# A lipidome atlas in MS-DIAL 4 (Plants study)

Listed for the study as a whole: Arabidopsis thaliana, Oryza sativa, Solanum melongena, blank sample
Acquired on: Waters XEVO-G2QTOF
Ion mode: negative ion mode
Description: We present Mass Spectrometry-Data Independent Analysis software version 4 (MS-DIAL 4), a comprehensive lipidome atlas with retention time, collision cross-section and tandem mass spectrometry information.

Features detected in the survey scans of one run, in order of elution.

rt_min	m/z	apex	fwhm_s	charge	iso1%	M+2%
13.87	320.719	4.0e2	3	-	-	-
13.87	158.974	5.0e2	3	-	-	-
13.87	197.808	3.0e2	4	-	-	-
13.88	125.874	4.9e2	3	-	-	-
13.88	257.823	4.5e2	3	-	-	-
13.88	106.042	3.0e2	4	-	-	-
13.88	189.860	3.8e2	4	-	-	-
13.88	207.838	3.5e2	6	-	-	-
13.88	299.009	3.0e2	2	-	-	-
13.88	313.972	2.7e2	3	-	-	-
13.89	178.979	5.8e2	4	-	-	-
13.89	257.820	3.8e2	6	-	-	-
13.89	162.840	5.1e2	4	-	-	-
13.89	123.057	2.5e2	3	-	-	-
13.90	255.823	4.8e2	4	-	-	-
13.90	221.846	3.6e2	2	-	-	-
13.90	303.937	2.8e2	7	-	-	-
13.91	221.842	6.1e2	3	-	-	-
13.91	144.881	3.5e2	6	-	-	-
13.91	261.893	4.1e2	5	-	-	-
13.91	324.714	2.7e2	3	-	-	-
13.92	163.847	2.7e2	2	-	-	-
13.92	210.952	4.2e2	2	-	-	-
13.93	187.861	6.8e2	2	-	-	-
13.93	146.967	3.4e2	2	-	-	-
13.93	256.955	6.7e2	7	-	-	-
13.93	239.901	3.4e2	2	-	-	-
13.93	136.910	2.5e2	2	-	-	-
13.94	341.054	3.2e2	4	-	-	-
13.94	313.975	2.5e2	3	-	-	-
13.94	178.976	5.9e2	2	-	-	-
13.94	189.860	3.9e2	2	-	-	-
13.95	170.869	3.1e2	2	-	-	-
13.95	168.886	2.6e2	3	-	-	-
13.95	182.917	3.4e2	2	-	-	-
13.95	221.847	5.4e2	1	-	-	-
13.95	146.937	4.0e2	2	-	-	-
13.95	215.865	2.5e2	4	-	-	-
13.96	125.874	3.8e2	3	-	-	-
13.96	110.039	3.0e2	3	-	-	-
13.96	142.879	2.8e2	3	-	-	-
13.96	136.051	2.5e2	2	-	-	-
13.97	162.837	4.3e2	7	-	-	-
13.97	255.826	3.5e2	2	-	-	-
13.97	221.841	6.4e2	3	-	-	-
13.97	144.880	2.6e2	7	-	-	-
13.98	298.999	5.2e2	2	-	-	-
13.98	303.942	4.6e2	5	-	-	-
13.98	144.884	2.7e2	3	-	-	-
13.98	137.008	2.6e2	4	-	-	-
13.98	341.047	4.0e2	5	-	-	-
13.99	229.874	4.4e2	4	-	-	-
13.99	134.036	3.2e2	3	-	-	-
13.99	217.861	2.5e2	1	-	-	-
14.00	178.979	6.9e2	5	-	-	-
14.00	110.036	3.1e2	2	-	-	-
14.01	320.716	4.1e2	4	-	-	-
14.01	303.937	3.7e2	3	-	-	-
14.01	174.955	3.4e2	8	-	-	-
14.01	167.876	2.8e2	2	-	-	-
14.01	102.949	2.5e2	2	-	-	-
14.02	221.845	4.9e2	2	-	-	-
14.02	299.003	3.4e2	1	-	-	-
14.03	255.824	5.2e2	7	-	-	-
14.03	197.810	3.4e2	4	-	-	-
14.03	261.895	3.1e2	2	-	-	-
14.03	207.837	3.0e2	5	-	-	-
14.03	313.961	2.4e2	2	-	-	-
14.03	136.052	3.4e2	5	-	-	-
14.04	144.922	3.0e2	4	-	-	-
14.04	180.903	2.4e2	3	-	-	-
14.05	146.964	3.0e2	6	-	-	-
14.06	305.941	2.5e2	2	-	-	-
14.07	102.929	2.5e2	2	-	-	-
14.08	146.938	4.7e2	3	-	-	-
14.08	189.857	3.6e2	5	-	-	-
14.08	106.040	2.7e2	3	-	-	-
14.08	261.895	3.3e2	2	-	-	-
14.08	322.718	3.0e2	2	-	-	-
14.08	146.942	3.6e2	2	-	-	-
14.09	324.714	4.0e2	2	-	-	-
14.09	160.842	3.8e2	5	-	-	-
14.09	215.869	3.3e2	4	-	-	-
14.09	132.867	2.6e2	2	-	-	-
14.10	158.976	4.9e2	4	-	-	-
14.10	187.861	4.2e2	2	-	-	-
14.10	144.883	4.9e2	3	-	-	-
14.11	257.819	6.8e2	2	-	-	-
14.11	137.009	2.6e2	1	-	-	-
14.11	145.931	2.6e2	8	-	-	-
14.12	125.866	2.6e2	1	-	-	-
14.13	125.874	3.4e2	2	-	-	-
14.13	299.003	3.9e2	7	-	-	-
14.13	228.961	3.4e2	6	-	-	-
14.13	225.899	2.7e2	2	-	-	-
14.14	257.815	5.2e2	2	-	-	-
14.14	159.979	2.7e2	2	-	-	-
14.14	306.937	2.4e2	3	-	-	-
14.14	322.720	3.8e2	2	-	-	-
14.15	221.845	6.2e2	2	-	-	-
